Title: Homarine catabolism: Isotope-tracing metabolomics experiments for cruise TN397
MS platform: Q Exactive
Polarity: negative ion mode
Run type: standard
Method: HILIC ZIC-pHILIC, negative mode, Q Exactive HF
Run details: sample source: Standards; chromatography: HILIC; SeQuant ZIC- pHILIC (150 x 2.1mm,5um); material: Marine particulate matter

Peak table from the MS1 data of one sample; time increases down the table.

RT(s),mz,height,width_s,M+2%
585,437.1103,6.0e4,9,-
585,175.9993,5.6e4,14,-
585,142.0403,4.2e4,19,-
586,283.0882,2.2e5,13,-
586,375.1084,1.9e5,14,-
586,327.9836,1.2e5,8,-
586,193.9976,9.8e4,14,-
586,188.0574,4.5e4,11,-
587,61.0049,6.4e4,30,-
587,235.9536,4.8e4,43,-
588,309.0434,5.7e4,10,-
589,61.0011,4.3e5,9,-
589,110.0237,5.0e4,30,-
590,165.0187,1.2e5,35,-
590,191.0933,5.5e4,11,-
590,225.0892,4.6e4,18,-
591,391.5719,4.3e5,17,-
591,195.9056,4.9e4,41,-
594,122.0350,2.4e5,3,-
594,61.0169,1.3e5,10,-
594,129.0297,5.3e4,34,-
594,157.0115,4.8e4,24,-
594,84.0192,1.0e5,5,-
594,115.0028,5.1e4,36,-
594,174.0777,4.2e4,5,-
596,784.1508,4.1e5,17,11
596,392.5746,5.5e4,8,-
596,174.9542,5.4e4,34,-
597,227.0449,3.1e5,22,-
597,140.0708,5.5e4,19,-
600,122.0349,2.2e5,8,-
600,162.0778,8.1e4,26,-
600,116.0343,5.1e4,24,-
600,84.0272,4.9e4,5,-
600,91.0389,4.5e4,18,-
601,228.0698,4.6e4,15,-
603,174.0666,5.7e4,10,-
603,191.0933,5.4e4,5,-
603,146.0545,4.8e4,26,-
603,192.0875,4.5e4,8,-
603,96.9763,2.6e5,9,-
604,283.0787,2.8e5,34,-
604,362.1577,4.7e4,7,-
605,181.0464,1.2e5,10,-
606,61.0012,3.6e5,9,-
608,356.1204,2.8e5,9,-
608,304.1042,1.0e5,21,-
608,97.0284,4.6e4,10,-
610,66.0085,3.5e5,5,-
610,122.0349,2.7e5,20,-
610,112.0394,4.6e4,6,-
610,152.9704,4.3e4,22,-
613,337.9065,5.6e4,55,-
613,262.0936,2.7e5,21,-
613,423.1627,1.3e5,21,-
613,322.1149,1.2e5,20,-
613,308.9954,8.6e4,9,-
613,559.2004,5.1e4,13,-
614,171.1384,7.6e4,39,-
615,112.0143,5.1e4,23,-
616,107.0370,6.0e4,21,-
616,199.1701,5.2e4,5,-
616,268.0714,4.3e4,15,-
617,61.0270,1.1e5,12,-
617,151.0506,6.6e4,15,-
617,174.0778,6.4e4,8,-
617,188.0935,4.7e4,18,-
618,134.9811,4.5e4,14,-
619,112.0394,6.2e4,25,-
619,203.0936,6.0e4,17,-
619,204.0887,5.5e4,9,-
619,257.9394,4.6e4,8,-
619,137.0460,4.2e4,10,-
619,114.0551,4.1e4,15,-
620,124.0507,2.4e5,9,-
620,138.0664,1.8e5,13,-
620,177.0776,1.3e5,7,-
620,486.1585,7.3e4,24,-
620,174.9540,4.8e4,10,-
621,76.9869,2.8e5,6,-
621,129.0034,7.6e4,7,-
621,188.0574,6.3e4,9,-
621,84.0272,5.4e4,18,-
621,99.0440,4.7e4,17,-
622,213.0738,1.2e5,24,-
622,284.2678,4.3e4,10,-
622,143.0706,5.0e4,19,-
624,214.0806,1.1e5,41,-
624,61.0273,1.1e5,20,-
624,168.0772,4.7e4,14,-
625,122.0349,3.5e5,11,-
625,138.0300,8.2e4,4,-
625,120.0193,7.7e4,33,-
625,166.0617,7.2e4,22,-
625,150.0301,6.4e4,30,-
625,164.0459,5.3e4,39,-
625,77.9685,4.3e4,12,-
627,275.0627,9.1e4,13,-
627,228.0698,5.4e4,31,-
628,414.1621,6.8e4,7,-
629,142.0501,5.5e5,8,-
629,289.0700,1.1e5,14,-
629,493.2157,9.5e4,6,-
629,200.0412,8.0e4,11,-
629,146.0239,4.9e4,14,-
630,116.0707,2.6e5,8,-
630,316.0887,2.3e5,11,-
630,279.0952,4.3e4,10,-
631,82.9598,6.5e4,153,-
631,114.9353,5.0e4,21,-
632,116.0343,5.5e4,24,-
632,201.0778,4.6e4,6,-
632,61.0169,1.1e5,15,-
632,94.0035,6.0e4,10,-
632,123.0190,5.0e4,12,-
633,210.0784,5.3e4,9,-
633,157.0115,4.8e4,20,-
633,77.9685,4.2e4,10,-
633,183.0672,4.2e4,5,-
634,80.0107,5.3e4,51,-
634,196.0625,4.2e4,19,-
635,174.9542,4.5e4,15,-
636,122.0350,2.7e5,4,-
636,108.0193,1.8e5,9,-
636,139.0505,6.3e4,81,-
636,158.0464,4.5e4,19,-
637,61.0270,1.0e5,30,-
637,161.0460,9.3e4,4,-
637,174.0779,5.7e4,18,-
638,134.9810,5.0e4,5,-
640,152.9704,6.3e4,61,-
640,171.5158,6.1e4,9,-
641,384.0213,7.2e4,7,-
641,200.0938,7.1e4,8,-
641,61.0106,5.1e4,6,-
641,84.0272,4.2e4,13,-
642,149.0270,2.2e5,11,-
642,125.0098,1.7e5,12,-
643,548.1774,1.9e5,12,-
643,297.9729,1.0e5,14,-
643,181.9974,6.6e4,16,-
643,93.0003,4.9e4,25,-
644,61.0169,1.5e5,8,-
644,126.0107,4.9e4,9,-
645,126.0022,3.7e5,13,-
645,79.9562,1.8e5,12,-
645,134.8937,5.1e4,52,-
646,88.0393,1.4e5,10,-
646,163.9867,8.9e4,12,-
646,93.0192,5.1e4,9,-
648,306.0869,3.9e5,9,-
648,214.0804,9.2e4,26,-
648,219.0455,6.6e4,9,-
649,217.0482,2.4e5,9,-
649,199.1700,4.3e4,6,-
651,61.1153,2.7e5,18,-
651,244.0673,1.5e5,12,-
651,110.0237,4.8e4,67,-
651,96.9589,4.7e4,19,-
651,116.0343,4.7e4,31,-
652,122.0349,2.4e5,4,-
652,95.9750,1.3e5,52,-
652,221.0515,9.7e4,10,-
652,146.0544,5.5e4,12,-
652,90.0087,2.3e5,6,-
652,143.0705,5.5e4,6,-
652,157.0114,5.3e4,14,-
654,66.0085,3.7e5,12,-
654,76.9868,2.2e5,6,-
654,94.0036,7.3e4,19,-
654,104.0243,7.0e4,13,-
654,98.0349,6.6e4,67,-
654,164.0823,5.9e4,27,-
654,151.0505,5.5e4,9,-
654,112.0394,5.2e4,46,-
654,174.0780,5.0e4,12,-
654,191.0933,4.9e4,10,-
654,132.0195,4.6e4,6,-
655,257.0340,1.2e5,8,-
655,188.0573,5.6e4,15,-
656,134.9597,1.7e5,30,-
656,61.0360,9.6e4,25,-
656,284.2680,4.9e4,4,-
658,105.0448,4.2e5,21,-
658,122.0349,3.1e5,12,-
658,185.0827,6.2e4,12,-
658,183.0671,5.8e4,13,-
658,93.0003,5.5e4,12,-
658,162.0778,5.4e4,28,-
659,235.9535,5.7e4,12,-
662,151.0392,6.2e4,31,-
662,337.9065,5.2e4,11,-
662,103.0390,4.4e4,24,-
663,184.0623,7.3e4,17,-
663,95.0603,5.0e4,15,-
663,164.0458,5.0e4,15,-
663,135.0668,1.1e5,4,-
663,200.0940,5.5e4,17,-
663,137.0460,5.1e4,18,-
663,151.0617,4.8e4,17,-
